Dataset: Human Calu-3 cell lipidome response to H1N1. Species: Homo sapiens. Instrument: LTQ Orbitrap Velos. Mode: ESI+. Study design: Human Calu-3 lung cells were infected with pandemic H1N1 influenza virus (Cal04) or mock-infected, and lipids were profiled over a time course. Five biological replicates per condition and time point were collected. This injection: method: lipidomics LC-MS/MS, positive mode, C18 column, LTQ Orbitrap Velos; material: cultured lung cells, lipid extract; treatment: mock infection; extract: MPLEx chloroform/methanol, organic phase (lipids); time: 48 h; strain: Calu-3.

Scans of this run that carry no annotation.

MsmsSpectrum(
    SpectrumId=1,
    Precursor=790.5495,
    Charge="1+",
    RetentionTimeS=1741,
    peaks={605.5544: 999, 772.5306: 305, 731.5275: 220, 705.2742: 177, 746.5549: 127, 730.2742: 125, 773.6461: 114, 649.6667: 100, 184.0365: 83, 591.2830: 79, 763.6327: 79, 692.4221: 57, 501.2631: 55, 372.0836: 54}
)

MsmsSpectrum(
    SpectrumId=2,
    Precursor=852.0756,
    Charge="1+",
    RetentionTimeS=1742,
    peaks={835.0503: 999, 764.6302: 146, 834.1957: 132, 793.7435: 129, 833.3896: 125, 767.2922: 100, 766.5363: 98, 667.4326: 95, 536.1407: 86, 535.2307: 78, 644.7540: 60, 792.0223: 57, 769.5807: 54, 792.6925: 50}
)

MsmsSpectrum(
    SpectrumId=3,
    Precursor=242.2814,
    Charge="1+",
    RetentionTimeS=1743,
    peaks={224.1511: 999, 225.2664: 536, 113.0287: 140, 200.0512: 116, 183.0644: 112, 141.1265: 96, 207.1542: 85, 168.9290: 68, 122.1512: 66, 84.0876: 62, 197.9750: 48, 138.1066: 46, 105.1092: 45, 155.0592: 45}
)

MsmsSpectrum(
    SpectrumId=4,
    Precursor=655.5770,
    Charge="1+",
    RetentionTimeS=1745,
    peaks={600.3079: 999, 639.4354: 443, 599.3234: 223, 638.4678: 196, 371.2963: 53, 544.1541: 50, 621.5887: 50, 222.0949: 49, 309.1663: 48, 536.2330: 48, 596.4366: 42, 340.2036: 36, 415.2590: 35, 370.2133: 35}
)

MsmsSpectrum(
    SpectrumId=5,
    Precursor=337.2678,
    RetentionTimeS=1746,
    peaks={319.3330: 999, 320.2086: 251, 253.2243: 174, 279.0901: 137, 235.0873: 120, 263.3231: 114, 277.0820: 103, 205.1327: 98, 309.8046: 94, 291.3258: 72, 281.1895: 69, 219.1415: 59, 266.3037: 57, 195.1926: 54}
)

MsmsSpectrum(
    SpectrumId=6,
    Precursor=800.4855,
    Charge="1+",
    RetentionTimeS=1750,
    peaks={782.7552: 999, 741.4523: 383, 743.2196: 361, 756.5873: 292, 593.6481: 254, 582.5203: 232, 184.0810: 219, 744.3435: 194, 536.6423: 193, 783.7365: 188, 414.2510: 172, 737.2448: 167, 740.4567: 164, 726.4120: 159}
)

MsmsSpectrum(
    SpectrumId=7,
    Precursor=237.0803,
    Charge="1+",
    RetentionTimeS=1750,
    peaks={116.9667: 999, 195.0336: 829, 134.9770: 114, 152.9873: 28, 237.0809: 24}
)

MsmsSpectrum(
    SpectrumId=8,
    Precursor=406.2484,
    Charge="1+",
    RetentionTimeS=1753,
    peaks={391.2867: 999, 390.3395: 864, 388.2385: 601, 361.2202: 219, 346.2040: 147, 364.1150: 100, 308.0046: 98, 348.1966: 92, 359.2492: 88, 395.0305: 84, 318.2348: 71, 224.0971: 70, 333.2036: 66, 147.0623: 60}
)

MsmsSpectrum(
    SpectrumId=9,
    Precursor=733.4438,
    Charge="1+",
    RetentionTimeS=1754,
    peaks={716.4310: 999, 698.4014: 396, 184.0164: 228, 715.6163: 185, 489.2379: 89, 648.2362: 67, 714.5947: 59, 651.4802: 42, 660.3148: 37, 657.5233: 34, 645.5737: 33, 675.5009: 30, 677.4607: 30, 547.3890: 29}
)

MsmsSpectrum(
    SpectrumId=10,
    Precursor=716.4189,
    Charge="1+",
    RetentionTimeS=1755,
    peaks={184.0709: 999, 191.1403: 793, 151.0733: 314, 207.1353: 255, 135.0788: 130, 401.2037: 116, 133.0844: 103, 192.1437: 66, 330.9568: 63, 149.0941: 58, 219.1718: 52, 489.2428: 52, 511.0751: 48, 95.0839: 43}
)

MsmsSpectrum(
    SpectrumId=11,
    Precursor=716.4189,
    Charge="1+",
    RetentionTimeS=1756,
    peaks={410.1339: 999, 207.0727: 509, 548.1246: 471, 660.3519: 376, 604.3104: 252, 699.4270: 205, 698.3646: 176, 285.1033: 104, 503.3469: 81, 656.5642: 74, 191.1461: 74, 508.2625: 70, 398.2315: 68, 642.2542: 56}
)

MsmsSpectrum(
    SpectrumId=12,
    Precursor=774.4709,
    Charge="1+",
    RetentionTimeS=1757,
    peaks={184.0209: 999, 689.2834: 118, 756.6923: 118, 757.6859: 115, 715.6541: 99, 515.2675: 71, 742.5297: 66, 718.6559: 55, 547.4391: 54, 686.7808: 51, 185.0898: 50, 676.8887: 48, 308.9929: 47, 731.7500: 46}
)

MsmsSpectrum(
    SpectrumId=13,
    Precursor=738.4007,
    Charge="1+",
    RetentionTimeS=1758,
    peaks={738.4001: 999, 548.2657: 227, 213.1222: 136, 191.1406: 24, 530.2551: 13, 184.0708: 10, 532.2728: 7}
)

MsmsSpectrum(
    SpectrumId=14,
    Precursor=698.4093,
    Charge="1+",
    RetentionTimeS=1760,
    peaks={642.3525: 999, 508.3344: 274, 452.2955: 163, 586.3716: 91, 600.5076: 59, 681.6307: 49, 680.4447: 39, 191.0784: 34, 653.4494: 27, 613.1275: 21, 506.3197: 20}
)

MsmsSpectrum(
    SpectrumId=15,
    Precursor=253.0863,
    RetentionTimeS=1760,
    peaks={168.9818: 999, 108.9252: 911, 229.9203: 887, 116.9666: 673, 195.0334: 568, 132.9614: 273, 239.9155: 265, 95.0846: 143, 126.9354: 142, 109.0999: 136, 150.9544: 136, 192.9993: 118, 123.1151: 107, 196.1680: 97}
)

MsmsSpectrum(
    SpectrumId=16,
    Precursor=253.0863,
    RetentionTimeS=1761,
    peaks={195.0252: 999, 210.9839: 684, 235.2006: 655, 193.0422: 317, 207.2237: 184, 217.1748: 126, 174.9939: 84, 177.0049: 78, 169.0088: 73, 197.1937: 60, 151.0733: 46, 196.1221: 25, 236.1236: 23, 152.9845: 22}
)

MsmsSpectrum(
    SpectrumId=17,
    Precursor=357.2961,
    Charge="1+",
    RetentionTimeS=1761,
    peaks={316.8540: 999, 267.9643: 385, 115.0375: 331, 326.8492: 292, 227.9223: 159, 311.3098: 107, 287.0023: 91, 100.0746: 75, 298.8426: 58, 296.2895: 48, 237.9173: 44, 317.8580: 43, 265.9377: 29, 279.9532: 26}
)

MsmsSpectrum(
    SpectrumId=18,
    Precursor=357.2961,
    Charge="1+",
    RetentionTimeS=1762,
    peaks={245.1631: 999, 115.0044: 420, 339.3087: 307, 133.0226: 213, 227.1847: 211, 357.2976: 160, 311.2570: 130, 340.2216: 93, 297.1703: 85, 269.1792: 60, 312.0935: 47, 313.3228: 40, 283.2404: 40, 329.1252: 36}
)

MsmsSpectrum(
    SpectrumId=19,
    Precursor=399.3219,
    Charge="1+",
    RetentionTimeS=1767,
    peaks={299.0989: 999, 353.2861: 988, 381.2882: 836, 255.1003: 272, 199.0743: 153, 287.0917: 122, 273.2200: 112, 219.1419: 86, 301.2083: 66, 343.2473: 66, 363.3608: 65, 205.1789: 64, 245.1176: 61, 315.2371: 60}
)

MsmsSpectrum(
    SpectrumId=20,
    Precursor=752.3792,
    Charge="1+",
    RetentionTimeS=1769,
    peaks={722.3318: 999, 562.2445: 542, 532.1981: 368, 752.3772: 269, 213.1221: 253, 191.1404: 109, 506.1839: 94, 102.1267: 90, 184.0711: 89, 563.2480: 87, 135.0789: 48, 720.3898: 40, 696.3187: 33, 664.3278: 30}
)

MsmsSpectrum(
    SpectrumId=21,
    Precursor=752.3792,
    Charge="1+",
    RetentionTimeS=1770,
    peaks={722.3667: 999, 562.3051: 366, 737.4330: 333, 696.3436: 225, 720.4513: 165, 734.9095: 154, 692.3485: 62, 653.5929: 57, 693.6841: 54, 654.6641: 45, 735.6455: 44, 392.3637: 44, 724.5684: 43, 652.4496: 32}
)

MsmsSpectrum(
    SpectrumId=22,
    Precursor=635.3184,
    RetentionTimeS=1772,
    peaks={523.1933: 999, 579.2552: 968, 219.1712: 543, 635.3165: 468, 467.1314: 327, 271.2018: 273, 335.1725: 211, 163.1095: 188, 279.1106: 175, 241.1915: 167, 361.0916: 149, 215.1398: 102, 417.1526: 67, 223.0486: 52}
)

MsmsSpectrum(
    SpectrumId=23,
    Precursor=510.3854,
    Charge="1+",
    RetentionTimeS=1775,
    peaks={104.1059: 999, 510.3844: 394, 184.0709: 184, 124.9983: 31}
)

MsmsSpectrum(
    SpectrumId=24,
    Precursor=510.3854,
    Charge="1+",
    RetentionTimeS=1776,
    peaks={493.5276: 999, 492.5085: 607, 425.2193: 520, 452.0296: 364, 455.3712: 289, 451.2393: 254, 501.9410: 254, 170.1175: 209, 449.4077: 203, 184.0900: 156, 369.4285: 148, 468.1567: 110, 433.3223: 109, 395.2879: 106}
)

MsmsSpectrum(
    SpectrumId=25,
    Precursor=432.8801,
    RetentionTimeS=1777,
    peaks={320.9040: 999, 322.8597: 605, 318.9038: 119, 415.3162: 94, 210.9101: 78, 208.9379: 59, 414.3089: 27, 376.9773: 21}
)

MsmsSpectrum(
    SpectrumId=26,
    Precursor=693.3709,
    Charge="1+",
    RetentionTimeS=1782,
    peaks={184.0554: 999, 633.3456: 618, 675.5837: 371, 676.4413: 289, 505.4230: 156, 608.3045: 130, 674.5692: 121, 634.6060: 111, 684.7357: 103, 649.3963: 95, 578.6292: 75, 173.0872: 72, 604.4899: 71, 483.5010: 70}
)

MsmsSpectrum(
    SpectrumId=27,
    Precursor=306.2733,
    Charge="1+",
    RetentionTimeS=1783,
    peaks={288.1751: 999, 278.1598: 395, 265.1087: 309, 260.1074: 280, 180.0256: 239, 244.1392: 193, 289.2488: 171, 218.0131: 118, 246.0575: 78, 269.9724: 76, 181.0243: 74, 217.0416: 59, 179.1049: 52, 187.0631: 37}
)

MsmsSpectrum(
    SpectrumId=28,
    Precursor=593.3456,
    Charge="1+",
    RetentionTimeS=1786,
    peaks={585.2011: 999, 575.5700: 808, 574.7560: 559, 576.5034: 364, 550.3011: 332, 533.3008: 300, 508.3427: 273, 584.4165: 240, 577.2659: 240, 509.2672: 223, 535.3218: 220, 563.2046: 203, 539.2422: 141, 399.2764: 135}
)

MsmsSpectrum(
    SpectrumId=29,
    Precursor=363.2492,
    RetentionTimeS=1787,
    peaks={247.0398: 999, 99.0405: 244, 148.9105: 160, 345.1951: 149, 265.0730: 133, 346.1215: 83, 195.1861: 35, 321.1800: 23, 307.2389: 22, 219.1679: 21, 303.1087: 20}
)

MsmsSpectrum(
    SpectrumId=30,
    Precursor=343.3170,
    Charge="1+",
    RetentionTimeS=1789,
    peaks={325.2493: 999, 251.2501: 895, 111.1523: 892, 181.1361: 875, 243.1302: 680, 231.1428: 533, 125.1631: 452, 167.0152: 437, 139.0870: 430, 269.2828: 376, 153.1456: 326, 326.1240: 325, 240.2020: 273, 99.1257: 190}
)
